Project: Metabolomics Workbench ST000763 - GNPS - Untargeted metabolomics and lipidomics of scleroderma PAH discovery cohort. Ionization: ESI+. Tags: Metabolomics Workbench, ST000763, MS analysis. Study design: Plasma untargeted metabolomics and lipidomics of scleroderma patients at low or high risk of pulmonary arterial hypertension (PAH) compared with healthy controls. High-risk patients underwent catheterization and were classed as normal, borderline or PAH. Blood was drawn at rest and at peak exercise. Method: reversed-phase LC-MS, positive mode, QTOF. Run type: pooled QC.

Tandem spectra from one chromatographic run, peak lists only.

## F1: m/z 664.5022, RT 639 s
[369.351]=100
[552.324]=6
[552.349]=4
[607.390]=5
[608.387]=17
[629.542]=9
[647.463]=4

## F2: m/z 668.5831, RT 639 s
[161.132]=3
[369.351]=41
[370.355]=100
[371.359]=71

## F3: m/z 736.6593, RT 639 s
[70.068]=1
[88.077]=27
[88.113]=12
[431.277]=3
[611.257]=1
[683.549]=2
[701.564]=4
[701.583]=2
[736.659]=100

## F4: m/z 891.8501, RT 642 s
[576.506]=4
[577.519]=24
[578.522]=40
[589.521]=13
[590.523]=26
[591.534]=50
[592.538]=100
[593.550]=10
[594.551]=20
[603.533]=25
[604.538]=51
[605.549]=5
[606.554]=11
[617.549]=20
[618.553]=46
[874.789]=6

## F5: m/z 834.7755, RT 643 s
[184.072]=9
[313.271]=3
[345.208]=5
[346.200]=5
[535.509]=12
[537.523]=85
[549.493]=4
[561.522]=100
[563.537]=20
[575.503]=23
[577.515]=9
[589.562]=8
[591.576]=4
[774.566]=14
[817.768]=15
[834.787]=81

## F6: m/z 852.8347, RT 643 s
[551.502]=76
[579.533]=100
[607.565]=7

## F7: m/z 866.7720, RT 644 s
[551.504]=18
[553.502]=4
[565.515]=7
[566.524]=5
[567.535]=2
[578.530]=1
[579.530]=28
[584.503]=1
[592.546]=3
[593.546]=22
[593.577]=4
[606.542]=2
[607.557]=2
[610.540]=6
[866.784]=100

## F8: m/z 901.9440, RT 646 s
[263.231]=4
[575.496]=5
[577.527]=4
[578.514]=4
[600.511]=11
[600.616]=5
[601.518]=48
[602.521]=100
[602.629]=16
[603.533]=33
[604.534]=61
[604.644]=9
[605.552]=4
[606.555]=7
[627.521]=5
[628.540]=10
[786.599]=7
[884.733]=5
[884.774]=24
[884.812]=4
[884.864]=14
[884.894]=10

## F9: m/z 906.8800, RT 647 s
[577.517]=27
[578.522]=8
[579.524]=7
[603.534]=25
[604.536]=72
[605.541]=88
[606.551]=92
[607.556]=100
[608.568]=11
[609.570]=12
[632.569]=10
[633.577]=29
[889.812]=10

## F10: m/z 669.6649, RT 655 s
[369.351]=72
[370.355]=100

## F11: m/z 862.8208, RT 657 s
[561.522]=8
[563.537]=42
[565.553]=62
[575.501]=14
[577.517]=9
[589.553]=89
[591.570]=8
[603.532]=6
[617.590]=3
[845.793]=12
[862.814]=100

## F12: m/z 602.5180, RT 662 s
[88.080]=4
[88.113]=30
[217.119]=1
[525.221]=8
[602.518]=100

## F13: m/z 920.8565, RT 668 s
[100.112]=1
[521.457]=1
[535.471]=1
[549.487]=3
[551.503]=2
[563.503]=2
[577.518]=6
[579.532]=1
[591.535]=2
[605.547]=2
[607.566]=2
[619.566]=7
[621.581]=12
[633.582]=2
[635.596]=1
[647.596]=13
[649.609]=3
[661.613]=2
[675.628]=2
[703.662]=1
[920.860]=100

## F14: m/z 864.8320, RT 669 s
[563.537]=18
[565.555]=73
[577.520]=16
[591.569]=100
[593.581]=7
[619.601]=5
[847.809]=15
[864.830]=91

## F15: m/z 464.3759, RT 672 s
[74.098]=100
[84.083]=9
[88.115]=9
[102.129]=9
[341.014]=4
[342.021]=8
[343.008]=16
[381.227]=9
[382.081]=6
[429.101]=7
[431.078]=16
[447.110]=21

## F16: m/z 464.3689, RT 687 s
[74.099]=92
[88.115]=5
[321.144]=3
[341.016]=9
[343.016]=7
[381.210]=4
[429.073]=3
[429.368]=7
[431.090]=10
[447.117]=8
[447.233]=3
[464.374]=100

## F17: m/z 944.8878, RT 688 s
[575.504]=2
[601.516]=12
[645.615]=58
[647.630]=61
[671.629]=12
[673.649]=7
[927.869]=16
[944.888]=100

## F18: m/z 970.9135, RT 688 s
[369.350]=8
[542.485]=3
[577.523]=5
[599.505]=6
[601.523]=9
[647.634]=7
[671.632]=69
[673.647]=100
[697.647]=19
[845.560]=5
[935.683]=4
[953.892]=33

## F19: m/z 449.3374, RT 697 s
[59.063]=42
[88.111]=3
[241.063]=2
[263.016]=3
[279.132]=2
[285.039]=3
[301.000]=4
[306.178]=2
[322.141]=3
[344.931]=5
[344.985]=2
[348.177]=8
[350.223]=5
[350.342]=6
[362.214]=3
[364.206]=2
[366.195]=4
[366.217]=4
[366.243]=2
[389.010]=8
[389.102]=2
[389.194]=2
[391.230]=2
[405.009]=5
[407.191]=6
[414.303]=3
[432.271]=2
[449.340]=100

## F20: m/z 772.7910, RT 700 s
[100.113]=4
[184.074]=8
[279.232]=4
[298.271]=3
[475.523]=38
[492.549]=6
[571.612]=3
[643.636]=3
[755.762]=76
[772.789]=100

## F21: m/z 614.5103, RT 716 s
[83.088]=2
[100.113]=25
[252.983]=2
[266.998]=2
[281.014]=6
[295.032]=3
[309.045]=2
[549.320]=2
[551.314]=1
[563.339]=8
[579.374]=10
[579.528]=2
[597.383]=3
[597.450]=2
[614.516]=100

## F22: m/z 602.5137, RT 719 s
[88.077]=6
[88.113]=39
[525.223]=2
[537.254]=2
[555.246]=2
[602.515]=100

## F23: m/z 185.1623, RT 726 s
[58.069]=6
[59.062]=7
[81.042]=3
[83.091]=2
[84.001]=2
[84.046]=10
[84.082]=65
[100.113]=23
[101.107]=3
[102.115]=3
[108.080]=8
[124.955]=2
[125.063]=3
[125.957]=2
[126.094]=18
[139.113]=5
[142.941]=4
[143.084]=3
[143.122]=6
[166.985]=3
[167.067]=11
[167.103]=3
[167.975]=10
[185.165]=100

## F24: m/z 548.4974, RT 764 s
[88.114]=4
[107.050]=18
[149.060]=46
[163.110]=6
[167.071]=20
[205.121]=6
[219.171]=3
[419.352]=96
[475.415]=100
[531.477]=15
[548.505]=89

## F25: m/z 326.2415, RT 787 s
[82.947]=4
[84.085]=3
[88.075]=11
[88.113]=100
[107.967]=11
[127.089]=4
[181.016]=12
[196.929]=3
[205.978]=5
[223.977]=7
[224.138]=5
[239.143]=8
[265.953]=14
[265.984]=21
[265.998]=9
[266.977]=4
[266.994]=12
[267.131]=18
[308.168]=8
[309.227]=29
[326.243]=97

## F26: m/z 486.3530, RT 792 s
[88.114]=51
[100.116]=12
[269.108]=10
[354.088]=14
[424.156]=5
[442.079]=11
[486.353]=100

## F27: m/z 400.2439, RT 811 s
[74.099]=9
[88.077]=12
[88.114]=100
[128.958]=3
[279.933]=5
[339.969]=8
[383.229]=3
[383.283]=5
[400.249]=59

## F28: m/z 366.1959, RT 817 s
[88.113]=33
[201.045]=12
[263.011]=6
[279.093]=100
[296.915]=5
[324.186]=3
[331.961]=6
[366.201]=31

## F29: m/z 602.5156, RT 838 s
[88.076]=22
[88.114]=100
[525.220]=12
[537.258]=3
[555.263]=3

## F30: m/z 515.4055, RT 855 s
[88.114]=4
[89.006]=3
[115.022]=4
[125.107]=4
[143.016]=32
[329.215]=26
[427.060]=10
[437.215]=33
[455.225]=88
[515.412]=100

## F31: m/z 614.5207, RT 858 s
[83.088]=1
[100.113]=27
[227.196]=1
[238.967]=2
[252.982]=3
[267.002]=2
[281.014]=10
[295.027]=4
[297.018]=1
[309.045]=2
[309.079]=1
[549.324]=4
[551.310]=3
[563.342]=11
[579.378]=12
[579.533]=2
[597.379]=4
[597.456]=5
[614.515]=100

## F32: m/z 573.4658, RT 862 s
[59.064]=17
[253.985]=2
[261.107]=1
[455.220]=3
[513.188]=2
[513.200]=3
[573.465]=100

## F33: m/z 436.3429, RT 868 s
[71.088]=3
[84.081]=2
[88.113]=9
[100.111]=4
[102.129]=2
[113.132]=4
[149.023]=43
[167.034]=5
[261.150]=2
[263.054]=7
[271.976]=9
[279.158]=10
[335.209]=2
[349.228]=3
[353.160]=2
[353.188]=9
[353.224]=5
[391.285]=41
[419.312]=7
[436.340]=100

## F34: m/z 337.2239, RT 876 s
[59.064]=4
[84.083]=8
[88.114]=3
[100.113]=6
[104.993]=6
[127.091]=3
[128.953]=10
[152.044]=2
[186.998]=4
[194.092]=5
[216.946]=11
[236.138]=10
[238.154]=6
[250.226]=5
[254.149]=20
[254.980]=4
[254.988]=4
[268.996]=4
[276.912]=3
[276.949]=13
[277.072]=4
[277.953]=2
[278.902]=3
[279.094]=13
[292.889]=4
[295.141]=5
[295.176]=9
[337.221]=100

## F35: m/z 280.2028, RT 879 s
[88.115]=7
[98.977]=100
[99.980]=25
[113.060]=7
[137.037]=8
[149.024]=54
[150.027]=55
[158.997]=33
[159.033]=43
[160.000]=25
[160.036]=38
[174.057]=7
[179.082]=7
[196.105]=14
[197.137]=9
[201.047]=26
[202.050]=57
[206.090]=9
[210.121]=8
[219.052]=8
[220.057]=25
[220.097]=17
[238.117]=6
[238.156]=34
[238.189]=11
[252.172]=9
[263.148]=10
[280.204]=88

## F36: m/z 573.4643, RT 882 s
[59.063]=26
[88.110]=1
[183.186]=2
[261.109]=3
[261.116]=2
[573.464]=100

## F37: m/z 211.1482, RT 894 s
[88.113]=100
[109.041]=5
[127.051]=17
[127.063]=11
[127.957]=20
[149.058]=15
[169.100]=42
[169.968]=34
[211.147]=78

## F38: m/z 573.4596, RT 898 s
[59.063]=25
[261.110]=2
[453.189]=3
[573.467]=100

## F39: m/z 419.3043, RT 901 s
[59.063]=4
[71.087]=14
[84.084]=7
[85.103]=7
[88.114]=19
[89.118]=11
[127.149]=13
[128.952]=5
[149.024]=100
[167.037]=7
[186.999]=5
[227.061]=5
[251.045]=4
[257.001]=13
[275.163]=21
[287.017]=9
[293.174]=12
[314.965]=22
[331.004]=4
[336.162]=13
[336.202]=8
[340.941]=18
[358.921]=4
[358.941]=4
[358.962]=28
[359.025]=4
[375.001]=5
[377.183]=5

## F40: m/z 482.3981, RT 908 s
[88.113]=11
[89.063]=2
[100.113]=11
[102.130]=4
[116.142]=1
[283.173]=11
[297.153]=2
[383.332]=11
[395.225]=11
[414.274]=6
[441.296]=4
[465.342]=8
[465.355]=3
[465.382]=21
[482.393]=100

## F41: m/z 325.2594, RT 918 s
[84.082]=10
[88.114]=100
[127.085]=6
[181.063]=8
[196.147]=7
[199.079]=4
[208.171]=4
[220.971]=10
[222.976]=9
[223.108]=25
[224.111]=7
[238.155]=16
[242.178]=3
[242.190]=13
[264.975]=5
[264.986]=17
[265.009]=3
[267.156]=3
[283.136]=6
[283.146]=5
[283.177]=12
[325.258]=68

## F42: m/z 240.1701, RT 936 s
[84.083]=5
[85.041]=49
[127.087]=100
[149.024]=7
[156.081]=4
[157.134]=4
[157.974]=4
[164.077]=4
[180.978]=32
[195.121]=3
[198.088]=15
[198.126]=11
[223.102]=4
[240.170]=35

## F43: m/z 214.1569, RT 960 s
[69.966]=8
[71.940]=4
[77.040]=5
[85.041]=12
[88.113]=5
[112.966]=16
[112.976]=11
[113.033]=32
[113.951]=47
[126.095]=5
[127.036]=7
[127.086]=36
[130.098]=3
[130.979]=7
[131.083]=5
[131.965]=7
[141.002]=4
[154.978]=28
[155.002]=4
[155.081]=37
[172.065]=10
[172.103]=5
[172.118]=5
[172.145]=7
[172.988]=100
[197.087]=4
[197.128]=58
[214.155]=89

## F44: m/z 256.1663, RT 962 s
[59.052]=8
[77.040]=5
[84.084]=15
[85.042]=14
[89.061]=10
[97.993]=5
[100.116]=8
[105.035]=29
[113.951]=27
[127.087]=26
[133.086]=12
[154.979]=47
[155.085]=6
[163.075]=74
[173.128]=6
[174.103]=7
[177.117]=7
[195.954]=32
[196.006]=5
[196.951]=5
[197.089]=9
[197.129]=10
[214.124]=9
[214.154]=26
[215.034]=6
[221.147]=7
[239.138]=100
[256.169]=63

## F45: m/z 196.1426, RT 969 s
[54.940]=4
[69.963]=15
[71.942]=13
[112.052]=11
[113.951]=100
[137.108]=4
[154.100]=13
[154.977]=97
[196.144]=41

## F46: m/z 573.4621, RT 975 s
[59.063]=26
[415.276]=1
[455.224]=2
[513.232]=1
[573.466]=100

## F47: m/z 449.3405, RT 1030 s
[59.063]=40
[350.342]=2
[366.204]=1
[449.339]=100

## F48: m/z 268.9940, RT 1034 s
[104.993]=28
[128.953]=4
[167.970]=5
[186.996]=40
[209.001]=4
[251.970]=100
[252.005]=7

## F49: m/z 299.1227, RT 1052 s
[59.063]=10
[80.951]=13
[88.116]=3
[96.951]=12
[105.028]=18
[130.938]=84
[153.016]=14
[180.978]=11
[187.000]=81
[238.935]=19
[238.948]=6
[238.978]=4
[243.065]=36
[255.019]=22
[299.125]=100

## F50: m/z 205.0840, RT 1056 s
[62.987]=6
[63.930]=5
[78.955]=14
[84.997]=4
[103.006]=6
[119.977]=13
[122.942]=20
[127.956]=60
[128.958]=64
[145.013]=5
[145.051]=7
[146.913]=14
[163.969]=94
[169.967]=98
[170.967]=100
[186.994]=77
[187.992]=76

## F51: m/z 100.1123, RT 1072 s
[53.042]=5
[55.058]=100
[83.088]=69
[100.114]=59
